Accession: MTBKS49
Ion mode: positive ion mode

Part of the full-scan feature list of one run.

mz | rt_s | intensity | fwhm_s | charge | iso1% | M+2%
1021.240 | 290 | 6.7e1 | 3 | - | - | -
1143.195 | 290 | 6.5e1 | 3 | - | - | -
1088.162 | 290 | 5.4e1 | 4 | 1 | 83 | -
713.155 | 290 | 3.4e1 | 3 | - | - | -
517.135 | 290 | 1.3e2 | 4 | - | - | -
356.070 | 290 | 1.2e2 | 3 | - | - | -
633.100 | 290 | 1.2e2 | 2 | - | - | -
789.114 | 290 | 1.2e2 | 4 | 1 | 39 | -
771.104 | 290 | 1.1e2 | 4 | 1 | 51 | -
663.111 | 290 | 1.1e2 | 3 | 1 | 60 | -
545.120 | 290 | 9.4e1 | 4 | - | - | -
1145.193 | 290 | 9.1e1 | 4 | - | - | -
733.086 | 290 | 9.1e1 | 3 | - | - | -
383.106 | 290 | 8.9e1 | 4 | - | - | -
513.087 | 290 | 8.9e1 | 4 | - | - | -
715.028 | 290 | 8.3e1 | 5 | - | - | -
1059.140 | 290 | 7.9e1 | 3 | 1 | 59 | 91
1073.153 | 290 | 7.0e1 | 4 | - | - | -
223.063 | 290 | 5.9e1 | 3 | - | - | -
987.211 | 290 | 5.9e1 | 3 | - | - | -
711.132 | 290 | 5.8e1 | 3 | - | - | -
305.027 | 290 | 5.5e1 | 4 | - | - | -
374.076 | 290 | 5.1e1 | 3 | - | - | -
1202.070 | 290 | 4.8e1 | 4 | - | - | -
1063.140 | 290 | 4.0e1 | 7 | - | - | -
677.137 | 290 | 3.7e1 | 3 | - | - | -
296.047 | 290 | 3.2e1 | 5 | - | - | -
517.127 | 291 | 1.3e2 | 3 | - | - | -
603.062 | 291 | 1.0e2 | 3 | - | - | -
731.084 | 291 | 1.0e2 | 5 | - | - | -
621.069 | 291 | 9.0e1 | 3 | 1 | 35 | 49
776.084 | 291 | 8.6e1 | 4 | 1 | 64 | -
327.070 | 291 | 8.6e1 | 6 | - | - | -
1421.219 | 291 | 8.0e1 | 4 | - | - | -
665.140 | 291 | 7.2e1 | 4 | - | - | -
619.071 | 291 | 7.2e1 | 4 | - | - | -
331.115 | 291 | 6.9e1 | 2 | - | - | -
1045.193 | 291 | 6.2e1 | 4 | - | - | -
701.132 | 291 | 5.9e1 | 5 | - | - | -
605.052 | 291 | 5.6e1 | 5 | - | - | -
1049.190 | 291 | 5.2e1 | 3 | - | - | -
297.078 | 291 | 4.4e1 | 13 | - | - | -
415.014 | 291 | 4.2e1 | 5 | - | - | -
524.025 | 291 | 3.6e1 | 5 | - | - | -
413.015 | 291 | 3.5e1 | 6 | - | - | -
315.130 | 291 | 8.7e1 | 3 | - | - | -
351.011 | 291 | 3.8e1 | 5 | - | - | -
327.066 | 292 | 7.9e1 | 7 | - | - | -
350.010 | 292 | 3.9e1 | 7 | - | - | -
477.033 | 292 | 5.5e1 | 5 | - | - | -
365.167 | 293 | 7.5e1 | 3 | - | - | -
384.184 | 293 | 6.8e1 | 3 | - | - | -
251.182 | 293 | 4.4e1 | 6 | - | - | -
484.981 | 294 | 4.1e1 | 6 | - | - | -
748.086 | 294 | 1.3e2 | 9 | 1 | 59 | 34
342.081 | 294 | 8.9e1 | 4 | - | - | -
359.110 | 294 | 8.1e1 | 5 | - | - | -
372.124 | 294 | 7.3e1 | 5 | - | - | -
773.053 | 294 | 6.7e1 | 3 | - | - | -
858.970 | 294 | 6.5e1 | 5 | - | - | -
584.971 | 294 | 4.9e1 | 4 | - | - | -
751.066 | 294 | 4.8e1 | 4 | - | - | -
524.020 | 294 | 4.3e1 | 3 | - | - | -
705.126 | 295 | 1.2e2 | 3 | - | - | -
769.067 | 295 | 1.1e2 | 6 | - | - | -
861.969 | 295 | 1.1e2 | 3 | - | - | -
468.960 | 295 | 1.0e2 | 4 | - | - | -
862.961 | 295 | 9.8e1 | 4 | 1 | 74 | 96
743.078 | 295 | 9.6e1 | 3 | 1 | 46 | -
431.023 | 295 | 9.3e1 | 5 | - | - | -
400.999 | 295 | 9.0e1 | 6 | - | - | -
1133.085 | 295 | 8.5e1 | 4 | 1 | 39 | -
771.082 | 295 | 7.9e1 | 4 | - | - | -
866.962 | 295 | 7.4e1 | 2 | - | - | -
1130.081 | 295 | 7.3e1 | 4 | 1 | 88 | -
792.992 | 295 | 7.3e1 | 3 | - | - | -
466.962 | 295 | 6.3e1 | 4 | - | - | -
775.050 | 295 | 6.1e1 | 2 | - | - | -
931.176 | 295 | 6.0e1 | 3 | - | - | -
859.960 | 295 | 5.1e1 | 4 | - | - | -
791.011 | 295 | 4.9e1 | 4 | 1 | 56 | -
1129.089 | 295 | 4.6e1 | 4 | - | - | -
753.075 | 295 | 4.4e1 | 7 | - | - | -
855.324 | 295 | 4.1e1 | 3 | - | - | -
811.034 | 295 | 3.8e1 | 5 | - | - | -
698.197 | 295 | 8.5e1 | 6 | 1 | 49 | -
771.067 | 295 | 7.1e1 | 4 | - | - | -
468.967 | 295 | 6.7e1 | 4 | - | - | -
465.968 | 295 | 6.3e1 | 4 | - | - | -
809.031 | 295 | 6.0e1 | 4 | - | - | -
462.968 | 295 | 5.5e1 | 4 | - | - | -
871.326 | 295 | 4.8e1 | 4 | - | - | -
464.962 | 295 | 3.8e1 | 5 | - | - | -
787.044 | 295 | 3.8e1 | 3 | - | - | -
233.967 | 296 | 7.9e1 | 5 | - | - | -
571.028 | 296 | 5.3e1 | 5 | - | - | -
179.039 | 296 | 7.6e1 | 3 | - | - | -
180.031 | 296 | 6.1e1 | 3 | - | - | -
746.103 | 296 | 5.9e1 | 4 | - | - | -
572.029 | 296 | 5.5e1 | 3 | - | - | -
